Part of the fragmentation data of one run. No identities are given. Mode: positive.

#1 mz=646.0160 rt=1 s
- 207.0173 | 7;
- 272.9383 | 5;
- 523.1214 | 7;
- 529.8571 | 8;
- 644.0074 | 100

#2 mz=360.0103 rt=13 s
- 90.9760 | 18;
- 138.0532 | 7;
- 140.0683 | 6;
- 158.9644 | 19;
- 164.9217 | 53;
- 180.9038 | 6;
- 186.9089 | 10;
- 191.0768 | 100;
- 201.0473 | 11;
- 219.0805 | 12;
- 220.8647 | 5;
- 224.8760 | 5;
- 238.8920 | 6;
- 244.8702 | 12;
- 248.8882 | 6;
- 266.8916 | 13;
- 268.9057 | 6;
- 284.9694 | 5;
- 294.0288 | 5;
- 312.0171 | 5

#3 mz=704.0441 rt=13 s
- 90.9728 | 11;
- 158.9627 | 36;
- 191.0789 | 75;
- 200.0398 | 34;
- 203.0549 | 9;
- 216.9225 | 20;
- 218.9156 | 8;
- 219.0838 | 100;
- 226.9513 | 74;
- 232.8962 | 9;
- 302.8285 | 8;
- 306.9863 | 15;
- 322.8908 | 18;
- 328.8532 | 8;
- 384.8600 | 11;
- 386.7953 | 14;
- 396.8370 | 17;
- 404.8271 | 9;
- 406.7929 | 9;
- 412.9507 | 10;
- 426.8411 | 9;
- 456.7660 | 10;
- 476.7817 | 12;
- 518.7803 | 10;
- 522.7872 | 11;
- 554.8919 | 10;
- 590.8251 | 11;
- 644.0041 | 14

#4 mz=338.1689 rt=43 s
- 84.0433 | 14;
- 98.0645 | 6;
- 102.0541 | 24;
- 112.0884 | 32;
- 130.0502 | 32;
- 140.0819 | 8;
- 148.0613 | 24;
- 156.1234 | 8;
- 157.1090 | 28;
- 180.1175 | 6;
- 181.0979 | 10;
- 199.1064 | 20;
- 200.1122 | 6;
- 215.1393 | 7;
- 223.1142 | 7;
- 226.1189 | 6;
- 227.1042 | 29;
- 228.1083 | 6;
- 241.0875 | 9;
- 241.1288 | 100;
- 242.1301 | 20;
- 258.1581 | 75;
- 259.0855 | 7;
- 259.1618 | 20;
- 268.1489 | 8;
- 269.1224 | 31;
- 286.1539 | 95;
- 287.1540 | 17

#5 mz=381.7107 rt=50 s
- 83.0626 | 7;
- 84.0439 | 7;
- 91.0536 | 4;
- 101.0687 | 6;
- 110.0708 | 21;
- 111.0766 | 4;
- 119.0500 | 13;
- 120.0812 | 15;
- 129.0666 | 5;
- 129.1011 | 45;
- 136.0751 | 100;
- 137.0793 | 7;
- 146.0918 | 5;
- 147.0446 | 12;
- 156.0778 | 24;
- 165.0961 | 5;
- 178.1341 | 5;
- 181.0987 | 11;
- 211.1180 | 12;
- 215.1396 | 25;
- 216.1436 | 5;
- 239.1115 | 4;
- 239.1494 | 13;
- 240.1350 | 16;
- 241.0835 | 5;
- 343.2281 | 4;
- 351.1674 | 5

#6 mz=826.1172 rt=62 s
- 188.0708 | 37;
- 205.0966 | 10;
- 622.0288 | 100;
- 623.0294 | 15

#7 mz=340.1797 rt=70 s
- 110.0710 | 100;
- 120.0824 | 8;
- 130.0510 | 8;
- 147.0757 | 16;
- 155.0917 | 58;
- 156.0955 | 6;
- 158.0915 | 11;
- 168.0762 | 11;
- 176.0829 | 11;
- 180.0757 | 6;
- 186.0888 | 7;
- 226.0854 | 7;
- 227.1056 | 14;
- 232.1183 | 6;
- 244.1293 | 15;
- 248.1135 | 13;
- 249.0972 | 31;
- 250.1023 | 11;
- 253.1651 | 11;
- 260.1130 | 8;
- 266.1252 | 72;
- 267.1256 | 14;
- 287.1250 | 18;
- 288.1080 | 52;
- 289.1143 | 9;
- 305.1364 | 46;
- 306.1304 | 12;
- 323.1443 | 52

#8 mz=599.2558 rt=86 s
- 136.0755 | 9;
- 156.1129 | 4;
- 188.0912 | 12;
- 198.1341 | 4;
- 203.1026 | 100;
- 204.1039 | 19;
- 206.1072 | 8;
- 207.1137 | 10;
- 227.1047 | 9;
- 231.1022 | 5;
- 242.1140 | 5;
- 249.0595 | 7;
- 249.1322 | 11;
- 262.1077 | 5;
- 277.1292 | 5;
- 300.0757 | 5;
- 333.1455 | 12;
- 334.1490 | 4;
- 354.1254 | 5;
- 355.1550 | 5;
- 366.1638 | 7;
- 411.1446 | 5;
- 488.7080 | 5;
- 552.1957 | 5;
- 554.1985 | 5;
- 568.2691 | 5;
- 579.7650 | 5;
- 596.1890 | 5

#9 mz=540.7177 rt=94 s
- 86.1085 | 9;
- 99.0583 | 9;
- 102.0570 | 14;
- 127.0502 | 8;
- 130.0513 | 16;
- 145.0618 | 8;
- 147.0771 | 17;
- 156.0999 | 12;
- 171.0755 | 8;
- 185.0571 | 17;
- 201.0743 | 8;
- 201.1224 | 100;
- 202.1248 | 13;
- 211.0695 | 10;
- 217.0792 | 16;
- 227.1067 | 11;
- 229.1221 | 9;
- 230.1236 | 12;
- 231.0965 | 8;
- 245.0796 | 10;
- 262.1086 | 13;
- 274.1069 | 9;
- 286.1285 | 12;
- 329.1743 | 9;
- 349.1875 | 8;
- 355.1642 | 9;
- 356.1390 | 11;
- 371.1247 | 9

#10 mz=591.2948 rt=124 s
- 110.0707 | 44;
- 157.0976 | 28;
- 178.1377 | 20;
- 185.0938 | 43;
- 187.1097 | 39;
- 188.1119 | 23;
- 201.1247 | 19;
- 223.1553 | 82;
- 235.0947 | 49;
- 240.1332 | 27;
- 251.1486 | 41;
- 268.0947 | 16;
- 332.1458 | 100;
- 333.1452 | 17;
- 335.1250 | 15;
- 361.2012 | 34;
- 367.1571 | 17;
- 379.2105 | 26;
- 424.7175 | 18;
- 425.2226 | 14;
- 460.2542 | 15;
- 483.2207 | 15;
- 484.2042 | 21;
- 501.2224 | 17;
- 522.2173 | 53;
- 572.3036 | 14;
- 583.2768 | 19;
- 591.2936 | 59

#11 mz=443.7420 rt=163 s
- 110.0674 | 11;
- 129.0643 | 6;
- 155.0936 | 20;
- 166.0611 | 11;
- 183.1512 | 7;
- 197.1298 | 12;
- 199.1088 | 12;
- 201.1190 | 9;
- 207.1278 | 6;
- 209.0919 | 10;
- 213.1255 | 8;
- 217.0867 | 7;
- 217.1179 | 100;
- 218.1192 | 9;
- 227.1021 | 7;
- 235.1190 | 93;
- 236.1227 | 8;
- 244.1661 | 8;
- 247.1132 | 8;
- 266.1237 | 8;
- 276.1034 | 6;
- 294.1230 | 11;
- 314.1719 | 29;
- 322.1870 | 7;
- 339.2054 | 11;
- 363.1786 | 42;
- 364.1819 | 8;
- 391.1688 | 33

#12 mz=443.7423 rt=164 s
- 110.0700 | 17;
- 130.0544 | 8;
- 166.0625 | 15;
- 171.0804 | 10;
- 183.1497 | 15;
- 189.0827 | 8;
- 195.0789 | 8;
- 197.1284 | 10;
- 198.1227 | 9;
- 201.1211 | 13;
- 203.1346 | 10;
- 207.1209 | 8;
- 208.1092 | 17;
- 213.1232 | 9;
- 215.1402 | 9;
- 217.1191 | 78;
- 229.1532 | 9;
- 235.1209 | 100;
- 236.1184 | 16;
- 249.1123 | 8;
- 266.1248 | 17;
- 276.1099 | 9;
- 314.1680 | 31;
- 322.1790 | 14;
- 339.1963 | 8;
- 363.1759 | 53;
- 391.1828 | 11;
- 434.2428 | 9

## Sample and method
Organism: Staphylococcus aureus
Mass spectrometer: impact
Method: positive polarity, MS2
Strain: TCH1516
Medium: RPMI + 10% LB
Time: 3.0 h
Project: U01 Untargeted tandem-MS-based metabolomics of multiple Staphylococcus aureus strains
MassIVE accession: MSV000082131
